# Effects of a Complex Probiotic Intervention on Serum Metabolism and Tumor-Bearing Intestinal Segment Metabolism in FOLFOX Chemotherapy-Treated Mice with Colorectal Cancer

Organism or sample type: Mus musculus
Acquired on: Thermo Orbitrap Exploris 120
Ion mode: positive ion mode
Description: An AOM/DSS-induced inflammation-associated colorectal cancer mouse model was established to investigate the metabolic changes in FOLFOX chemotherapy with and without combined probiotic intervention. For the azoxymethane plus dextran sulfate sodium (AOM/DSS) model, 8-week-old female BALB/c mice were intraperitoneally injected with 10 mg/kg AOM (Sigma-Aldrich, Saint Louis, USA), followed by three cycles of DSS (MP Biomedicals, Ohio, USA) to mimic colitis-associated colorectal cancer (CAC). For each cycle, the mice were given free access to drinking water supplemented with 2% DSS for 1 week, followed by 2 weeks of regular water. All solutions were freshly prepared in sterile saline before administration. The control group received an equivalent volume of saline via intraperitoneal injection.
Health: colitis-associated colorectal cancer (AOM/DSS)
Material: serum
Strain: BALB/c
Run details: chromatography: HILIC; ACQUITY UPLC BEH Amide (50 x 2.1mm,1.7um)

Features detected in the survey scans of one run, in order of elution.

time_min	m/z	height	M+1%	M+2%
2.27	114.128	9.3e4	-	-
2.27	361.118	8.0e4	-	-
2.27	367.027	6.7e4	-	-
2.27	213.123	5.8e4	-	-
2.27	371.165	5.5e4	-	-
2.28	194.037	1.7e6	-	-
2.28	211.063	6.3e5	-	-
2.28	196.034	5.8e5	-	-
2.28	474.225	4.6e5	-	-
2.28	400.270	4.2e5	23	-
2.28	213.060	2.3e5	-	-
2.28	102.066	1.9e5	-	-
2.28	206.118	1.2e5	-	-
2.28	267.059	1.2e5	-	-
2.28	804.488	8.0e4	84	-
2.28	571.688	7.0e4	101	-
2.30	402.285	8.1e5	-	-
2.30	144.066	7.4e5	7	-
2.30	332.243	6.5e5	-	-
2.30	365.161	1.4e5	-	-
2.30	699.372	1.0e5	-	-
2.30	150.077	7.1e4	-	-
2.30	586.362	5.8e4	91	-
2.31	175.063	6.0e5	-	-
2.31	826.501	5.9e4	81	-
2.32	498.356	5.8e5	-	-
2.32	359.229	2.0e5	-	-
2.32	294.170	1.6e5	-	-
2.32	285.131	9.3e4	-	-
2.33	236.165	3.1e5	-	-
2.33	258.109	3.0e5	-	-
2.33	398.254	1.6e5	-	-
2.33	295.108	6.9e4	-	-
2.35	108.056	1.9e6	-	-
2.35	70.029	5.9e5	-	-
2.35	87.092	3.0e5	-	-
2.35	87.055	2.5e5	-	-
2.35	119.064	1.3e5	-	-
2.35	216.077	9.4e4	-	-
2.35	359.150	8.5e4	-	-
2.35	133.076	5.3e4	-	-
2.36	129.102	5.3e5	-	-
2.36	304.177	1.4e5	-	-
2.36	347.150	1.3e5	-	-
2.36	88.087	9.5e4	-	-
2.36	203.093	8.3e4	-	-
2.36	292.949	8.0e4	-	-
2.36	197.128	6.9e4	-	-
2.36	250.038	6.4e4	-	-
2.36	276.975	6.2e4	-	-
2.36	284.149	6.0e4	-	-
2.37	316.212	2.4e5	19	-
2.37	234.070	1.7e5	-	-
2.37	170.129	1.5e5	-	-
2.37	139.098	9.8e4	-	-
2.37	184.108	8.7e4	-	-
2.37	176.082	8.4e4	-	-
2.37	156.102	7.4e4	-	-
2.37	168.074	7.4e4	-	-
2.39	130.098	7.5e5	-	-
2.39	448.210	5.7e5	-	-
2.39	244.079	3.2e5	10	-
2.39	248.103	1.8e5	-	-
2.39	260.053	1.8e5	-	-
2.39	664.346	1.7e5	-	-
2.39	112.087	1.6e5	-	-
2.39	376.142	9.8e4	-	-
2.39	688.346	9.5e4	-	-
2.39	174.112	8.8e4	-	-
2.40	434.200	6.0e5	28	-
2.40	97.076	3.4e5	-	-
2.40	99.092	2.7e5	-	-
2.40	258.170	2.2e5	-	-
2.40	126.055	1.2e5	-	-
2.40	644.377	1.2e5	-	-
2.40	182.027	8.4e4	-	-
2.41	83.060	7.8e5	-	-
2.41	259.069	1.7e5	-	-
2.41	366.227	1.5e5	-	-
2.41	104.992	1.1e5	-	-
2.41	154.061	7.6e4	-	-
2.41	138.077	6.8e4	-	-
2.42	192.113	2.5e6	11	-
2.42	172.063	1.6e6	-	-
2.42	191.095	5.9e5	-	-
2.42	155.060	3.8e5	-	-
2.42	176.147	2.6e5	-	-
2.42	640.346	2.4e5	-	-
2.42	174.068	2.3e5	-	-
2.42	144.113	2.2e5	-	-
2.42	245.099	2.1e5	-	-
2.42	146.060	1.8e5	-	-
2.42	156.068	1.4e5	-	-
2.42	204.087	1.3e5	-	-
2.42	161.071	1.3e5	-	-
2.42	223.118	8.3e4	-	-
2.42	85.029	6.8e4	-	-
2.42	162.112	5.9e4	-	-
2.43	175.087	2.8e6	11	-
2.43	345.135	3.1e5	18	-
2.43	330.227	2.3e5	-	-
2.43	326.146	2.2e5	-	-
2.43	388.215	2.1e5	-	-
2.43	100.112	1.6e5	-	-
2.43	158.154	1.6e5	-	-
2.43	616.347	1.3e5	-	-
2.43	179.118	1.1e5	-	-
2.43	171.055	9.0e4	-	-
2.43	225.207	8.5e4	-	-
2.43	118.065	6.4e4	-	-
2.45	374.254	1.2e6	20	-
2.45	319.165	9.8e5	-	-
2.45	146.118	6.1e5	-	-
2.45	238.093	1.8e5	-	-
2.45	263.175	1.6e5	-	-
2.45	665.244	1.2e5	-	-
2.45	155.129	7.8e4	-	-
2.45	224.113	7.4e4	-	-
2.45	344.151	7.1e4	-	-
2.45	187.098	5.6e4	-	-
2.46	621.304	2.2e6	32	-
2.46	603.293	1.1e6	-	-
2.46	638.330	9.4e5	-	-
2.46	184.073	3.3e5	-	-
2.46	263.103	2.9e5	20	-
2.46	151.087	1.8e5	-	-
2.46	288.253	1.4e5	-	-
2.46	94.065	1.4e5	-	-
2.46	362.161	1.3e5	-	-
2.46	386.200	1.3e5	-	-
2.46	185.092	1.2e5	-	-
2.46	160.097	1.0e5	-	-
2.46	276.050	8.6e4	-	-
2.46	82.053	7.7e4	-	-
2.46	200.081	6.4e4	-	-
2.46	260.075	6.1e4	-	-
2.47	361.274	2.2e6	-	-
2.47	108.056	1.9e6	-	-
2.47	266.139	6.7e5	-	-
2.47	166.086	2.8e5	-	-
2.47	217.107	6.9e4	-	-
2.47	118.123	6.5e4	-	-
2.47	133.043	6.4e4	-	-
2.47	364.177	5.7e4	-	-
2.48	304.212	7.5e5	-	-
2.48	301.212	5.7e5	-	-
2.48	90.091	3.8e5	-	-
2.48	372.238	3.7e5	-	-
2.48	204.123	2.7e5	-	-
2.48	144.102	1.8e5	-	-
2.48	311.208	6.4e4	-	-
2.48	169.037	6.4e4	-	-
2.50	112.059	3.4e5	-	-
2.50	152.079	2.4e5	-	-
2.50	144.982	1.7e5	-	-
2.50	146.980	8.8e4	-	-
2.50	164.074	6.3e4	-	-
2.50	120.102	6.3e4	-	-
2.50	203.022	6.1e4	-	-
2.50	183.113	5.4e4	-	-
2.51	153.063	2.5e5	-	-
2.51	187.048	1.4e5	-	-
2.51	493.281	8.0e4	-	-
2.51	117.102	5.4e4	-	-
2.52	132.102	1.6e6	6	-
2.52	343.156	2.2e5	-	-
2.52	300.181	1.0e5	-	-
2.52	220.101	9.5e4	-	-
2.52	232.108	5.9e4	-	-
2.53	227.086	1.8e6	-	-
2.53	243.060	1.6e6	6	-
2.53	70.065	1.5e6	-	-
2.53	129.066	3.8e5	-	-
2.53	130.050	1.8e5	-	-
2.53	192.089	1.4e5	-	-
2.53	386.239	1.4e5	-	-
2.53	103.087	8.6e4	-	-
2.53	280.163	7.8e4	-	-
2.53	232.118	7.8e4	-	-
2.53	344.139	7.4e4	-	-
2.53	139.062	7.3e4	-	-
2.53	471.177	6.5e4	-	-
2.53	188.176	5.7e4	-	-
2.55	643.286	2.1e6	34	-
2.55	659.258	1.4e6	-	-
2.55	361.274	1.0e6	-	-
2.55	113.071	9.8e5	6	-
2.55	563.336	8.8e5	-	-
2.55	244.154	6.3e5	14	-
2.55	302.196	4.8e5	19	-
2.55	681.242	4.6e5	-	-
2.55	110.071	4.0e5	-	-
2.55	98.071	3.4e5	-	-
2.55	122.081	3.4e5	-	-
2.55	256.097	3.1e5	21	-
2.55	645.301	2.6e5	-	-
2.55	118.086	2.4e5	-	-
2.55	136.062	1.7e5	-	-
2.55	188.082	1.6e5	-	-
2.55	237.098	1.6e5	-	-
